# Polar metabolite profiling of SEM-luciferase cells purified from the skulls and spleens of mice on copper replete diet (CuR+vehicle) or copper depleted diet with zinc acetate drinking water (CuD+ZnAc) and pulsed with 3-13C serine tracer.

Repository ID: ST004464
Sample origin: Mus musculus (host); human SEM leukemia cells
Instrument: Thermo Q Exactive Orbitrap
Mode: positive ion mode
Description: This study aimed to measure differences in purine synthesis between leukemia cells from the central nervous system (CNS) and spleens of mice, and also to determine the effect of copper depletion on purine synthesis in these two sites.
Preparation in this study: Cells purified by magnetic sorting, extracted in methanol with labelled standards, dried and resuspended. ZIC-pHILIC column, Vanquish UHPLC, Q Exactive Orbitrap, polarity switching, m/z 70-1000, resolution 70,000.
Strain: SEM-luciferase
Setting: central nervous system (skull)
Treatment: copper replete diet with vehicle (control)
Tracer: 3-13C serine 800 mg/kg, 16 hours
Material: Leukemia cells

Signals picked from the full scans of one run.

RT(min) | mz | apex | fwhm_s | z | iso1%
9.76 | 247.123 | 1.6e5 | 10 | - | -
9.76 | 310.099 | 1.4e5 | 10 | - | -
9.78 | 160.060 | 1.3e6 | 36 | - | -
9.78 | 221.074 | 1.2e6 | 13 | - | -
9.78 | 205.033 | 1.1e6 | 37 | - | -
9.78 | 175.071 | 6.7e5 | 38 | - | -
9.78 | 179.981 | 4.4e5 | 28 | - | -
9.78 | 181.060 | 2.8e5 | 132 | - | -
9.78 | 289.045 | 1.7e5 | 44 | - | -
9.78 | 372.027 | 1.6e5 | 9 | - | -
9.78 | 214.069 | 1.6e5 | 41 | - | -
9.80 | 235.088 | 1.1e6 | 29 | - | -
9.80 | 263.080 | 8.3e5 | 24 | - | -
9.80 | 217.079 | 4.2e5 | 116 | - | -
9.80 | 844.407 | 4.1e5 | 31 | 1 | 68
9.80 | 176.055 | 3.1e5 | 43 | - | -
9.80 | 686.972 | 2.9e5 | 13 | - | -
9.80 | 403.096 | 2.8e5 | 14 | - | -
9.80 | 486.955 | 2.6e5 | 9 | - | -
9.80 | 643.929 | 2.2e5 | 13 | - | -
9.80 | 258.655 | 2.1e5 | 23 | - | -
9.80 | 314.063 | 1.9e5 | 15 | - | -
9.80 | 196.060 | 1.8e5 | 43 | - | -
9.82 | 545.952 | 4.9e5 | 14 | - | -
9.82 | 502.914 | 4.6e5 | 11 | - | -
9.82 | 443.917 | 2.8e5 | 15 | - | -
9.82 | 468.360 | 1.6e5 | 28 | - | -
9.82 | 424.341 | 1.4e5 | 10 | - | -
9.84 | 606.062 | 1.0e6 | 13 | 1 | 23
9.84 | 379.917 | 4.0e5 | 13 | - | -
9.84 | 747.083 | 3.2e5 | 10 | - | -
9.84 | 114.115 | 2.2e5 | 59 | - | -
9.84 | 117.073 | 1.5e5 | 6 | - | -
9.84 | 260.069 | 1.5e5 | 10 | - | -
9.84 | 175.147 | 1.4e5 | 30 | - | -
9.84 | 150.058 | 1.3e5 | 31 | - | -
9.86 | 253.098 | 9.2e5 | 86 | 1 | 21
9.86 | 120.966 | 7.7e5 | 36 | - | -
9.86 | 459.876 | 4.1e5 | 10 | - | -
9.86 | 765.002 | 2.4e5 | 13 | - | -
9.86 | 134.117 | 2.2e5 | 64 | - | -
9.86 | 500.951 | 2.0e5 | 9 | - | -
9.86 | 347.057 | 1.7e5 | 23 | - | -
9.86 | 708.221 | 1.5e5 | 7 | - | -
9.86 | 487.030 | 1.5e5 | 7 | - | -
9.86 | 141.018 | 1.3e5 | 14 | - | -
9.88 | 248.081 | 6.4e5 | 15 | - | -
9.88 | 146.080 | 2.5e5 | 71 | - | -
9.88 | 466.067 | 2.5e5 | 25 | - | -
9.88 | 272.080 | 2.0e5 | 31 | - | -
9.88 | 723.478 | 1.7e5 | 20 | - | -
9.88 | 228.087 | 1.5e5 | 7 | - | -
9.88 | 144.157 | 1.3e5 | 8 | - | -
9.88 | 358.351 | 1.2e5 | 5 | - | -
9.90 | 104.110 | 4.3e5 | 14 | - | -
9.90 | 299.958 | 3.8e5 | 21 | - | -
9.90 | 625.899 | 2.6e5 | 14 | - | -
9.90 | 475.066 | 2.6e5 | 16 | - | -
9.90 | 350.055 | 1.8e5 | 15 | - | -
9.90 | 283.957 | 1.8e5 | 11 | - | -
9.90 | 133.060 | 1.5e5 | 15 | - | -
9.90 | 506.224 | 1.5e5 | 24 | - | -
9.90 | 255.058 | 1.4e5 | 17 | - | -
9.90 | 245.059 | 1.3e5 | 14 | - | -
9.90 | 96.044 | 1.3e5 | 7 | - | -
9.92 | 527.923 | 3.7e5 | 21 | - | -
9.92 | 617.078 | 3.0e5 | 11 | - | -
9.92 | 283.010 | 1.5e5 | 5 | - | -
9.92 | 155.106 | 1.5e5 | 17 | - | -
9.92 | 239.065 | 1.4e5 | 13 | - | -
9.92 | 488.987 | 1.4e5 | 11 | - | -
9.92 | 132.121 | 1.3e5 | 29 | - | -
9.92 | 203.061 | 1.3e5 | 16 | - | -
9.92 | 133.079 | 1.3e5 | 10 | - | -
9.92 | 267.076 | 1.2e5 | 10 | - | -
9.92 | 245.107 | 1.2e5 | 10 | - | -
9.92 | 141.065 | 1.1e5 | 14 | - | -
9.93 | 476.063 | 1.4e6 | 11 | 1 | 12
9.93 | 305.097 | 4.3e5 | 13 | - | -
9.93 | 319.147 | 4.2e5 | 13 | - | -
9.93 | 185.989 | 2.7e5 | 28 | - | -
9.93 | 293.102 | 2.5e5 | 31 | - | -
9.93 | 752.483 | 2.3e5 | 48 | - | -
9.93 | 142.086 | 1.6e5 | 16 | - | -
9.93 | 365.050 | 1.5e5 | 21 | - | -
9.93 | 177.105 | 1.5e5 | 17 | - | -
9.93 | 200.183 | 1.3e5 | 22 | - | -
9.93 | 533.354 | 1.1e5 | 6 | - | -
9.93 | 188.127 | 1.1e5 | 23 | - | -
9.93 | 293.110 | 1.1e5 | 7 | - | -
9.95 | 482.967 | 1.4e6 | 15 | 1 | 15
9.95 | 623.981 | 7.7e5 | 15 | 1 | 21
9.95 | 295.091 | 7.4e5 | 33 | - | -
9.95 | 290.136 | 3.5e5 | 13 | - | -
9.95 | 357.039 | 3.1e5 | 15 | - | -
9.95 | 402.034 | 2.6e5 | 13 | - | -
9.95 | 296.086 | 1.6e5 | 20 | - | -
9.95 | 413.370 | 1.2e5 | 16 | - | -
9.97 | 279.061 | 1.7e5 | 5 | - | -
9.97 | 257.047 | 1.3e5 | 8 | - | -
9.97 | 127.050 | 1.1e5 | 10 | - | -
9.99 | 158.080 | 1.9e5 | 176 | - | -
9.99 | 243.020 | 1.6e5 | 17 | - | -
10.01 | 300.027 | 4.4e5 | 31 | - | -
10.01 | 500.997 | 2.7e5 | 15 | - | -
10.01 | 343.279 | 1.7e5 | 48 | - | -
10.01 | 449.993 | 1.2e5 | 9 | - | -
10.03 | 98.984 | 3.9e5 | 38 | - | -
10.03 | 142.947 | 2.1e5 | 25 | - | -
10.03 | 228.228 | 1.7e5 | 22 | - | -
10.03 | 198.075 | 1.6e5 | 31 | - | -
10.03 | 667.087 | 1.6e5 | 11 | - | -
10.03 | 703.541 | 1.5e5 | 15 | - | -
10.03 | 162.008 | 1.3e5 | 15 | - | -
10.03 | 150.112 | 1.1e5 | 9 | - | -
10.03 | 358.351 | 1.1e5 | 24 | - | -
10.03 | 186.148 | 1.1e5 | 6 | - | -
10.05 | 262.132 | 3.4e5 | 18 | - | -
10.05 | 158.044 | 2.1e5 | 15 | - | -
10.05 | 364.077 | 2.1e5 | 14 | - | -
10.05 | 304.150 | 1.9e5 | 22 | - | -
10.05 | 174.039 | 1.9e5 | 32 | - | -
10.05 | 210.194 | 1.7e5 | 30 | - | -
10.05 | 310.099 | 1.6e5 | 143 | - | -
10.05 | 209.042 | 1.2e5 | 10 | - | -
10.05 | 334.075 | 1.2e5 | 20 | - | -
10.05 | 128.034 | 1.1e5 | 17 | - | -
10.05 | 282.123 | 1.1e5 | 13 | - | -
10.05 | 386.143 | 1.1e5 | 15 | - | -
10.07 | 184.065 | 7.3e5 | 6 | - | -
10.07 | 134.026 | 2.3e5 | 15 | - | -
10.07 | 200.031 | 2.3e5 | 14 | - | -
10.07 | 491.060 | 1.9e5 | 31 | - | -
10.07 | 386.074 | 1.6e5 | 18 | - | -
10.07 | 465.154 | 1.5e5 | 10 | - | -
10.07 | 126.127 | 1.4e5 | 29 | - | -
10.09 | 233.145 | 1.2e6 | 12 | 1 | 12
10.09 | 155.010 | 1.1e6 | 100 | - | -
10.09 | 245.051 | 3.7e5 | 15 | - | -
10.09 | 216.083 | 2.9e5 | 14 | - | -
10.09 | 376.952 | 2.3e5 | 15 | - | -
10.09 | 322.002 | 1.8e5 | 9 | - | -
10.09 | 277.046 | 1.7e5 | 10 | - | -
10.09 | 419.991 | 1.7e5 | 11 | - | -
10.09 | 269.203 | 1.7e5 | 54 | - | -
10.09 | 174.127 | 1.5e5 | 55 | - | -
10.09 | 115.050 | 1.1e5 | 7 | - | -
10.11 | 320.007 | 5.5e5 | 12 | - | -
10.11 | 278.985 | 2.8e5 | 15 | - | -
10.11 | 198.096 | 2.3e5 | 18 | - | -
10.11 | 461.332 | 2.2e5 | 150 | - | -
10.11 | 347.042 | 2.1e5 | 21 | - | -
10.11 | 144.101 | 1.9e5 | 26 | - | -
10.11 | 86.060 | 1.7e5 | 70 | - | -
10.11 | 130.086 | 1.4e5 | 36 | - | -
10.11 | 353.308 | 1.1e5 | 75 | - | -
10.13 | 729.072 | 6.5e5 | 9 | 1 | 23
10.13 | 569.184 | 2.2e5 | 7 | - | -
10.13 | 382.045 | 2.0e5 | 13 | - | -
10.13 | 419.091 | 1.5e5 | 13 | - | -
10.13 | 630.099 | 1.3e5 | 8 | - | -
10.13 | 256.088 | 1.2e5 | 8 | - | -
10.13 | 196.096 | 1.2e5 | 8 | - | -
10.15 | 469.020 | 1.2e6 | 12 | 1 | 15
10.15 | 342.087 | 9.4e5 | 30 | 1 | 17
10.15 | 631.115 | 4.4e5 | 13 | - | -
10.15 | 291.072 | 3.2e5 | 20 | - | -
10.15 | 610.035 | 2.9e5 | 9 | - | -
10.15 | 227.052 | 2.3e5 | 18 | - | -
10.15 | 157.133 | 1.9e5 | 59 | - | -
10.15 | 389.112 | 1.6e5 | 9 | - | -
10.15 | 180.065 | 1.1e5 | 16 | - | -
10.16 | 893.099 | 6.9e5 | 9 | 1 | 25
10.16 | 124.015 | 1.4e5 | 8 | - | -
10.18 | 315.068 | 1.1e6 | 13 | - | -
10.18 | 140.985 | 1.4e5 | 13 | - | -
10.18 | 280.012 | 1.3e5 | 8 | - | -
10.18 | 141.018 | 1.3e5 | 9 | - | -
10.20 | 388.011 | 4.5e5 | 13 | - | -
10.20 | 278.077 | 2.4e5 | 30 | - | -
10.20 | 488.987 | 2.3e5 | 13 | - | -
10.20 | 204.121 | 1.9e5 | 45 | - | -
10.20 | 451.141 | 1.9e5 | 15 | - | -
10.20 | 442.338 | 1.8e5 | 43 | - | -
10.20 | 429.954 | 1.7e5 | 22 | - | -
10.20 | 259.106 | 1.7e5 | 33 | - | -
10.20 | 184.027 | 1.6e5 | 10 | - | -
10.20 | 665.431 | 1.3e5 | 91 | - | -
10.22 | 954.038 | 1.3e6 | 9 | 1 | 37
10.22 | 868.108 | 3.2e5 | 13 | - | -
10.22 | 360.123 | 1.5e5 | 13 | - | -
10.22 | 758.537 | 1.4e5 | 37 | - | -
10.22 | 333.031 | 1.4e5 | 36 | - | -
10.22 | 165.017 | 1.1e5 | 10 | - | -
10.22 | 519.227 | 1.1e5 | 13 | - | -
10.24 | 270.140 | 3.3e5 | 38 | - | -
10.24 | 219.002 | 3.1e5 | 13 | - | -
10.24 | 171.004 | 1.8e5 | 15 | - | -
10.24 | 112.075 | 1.5e5 | 80 | - | -
10.24 | 328.096 | 1.3e5 | 17 | - | -
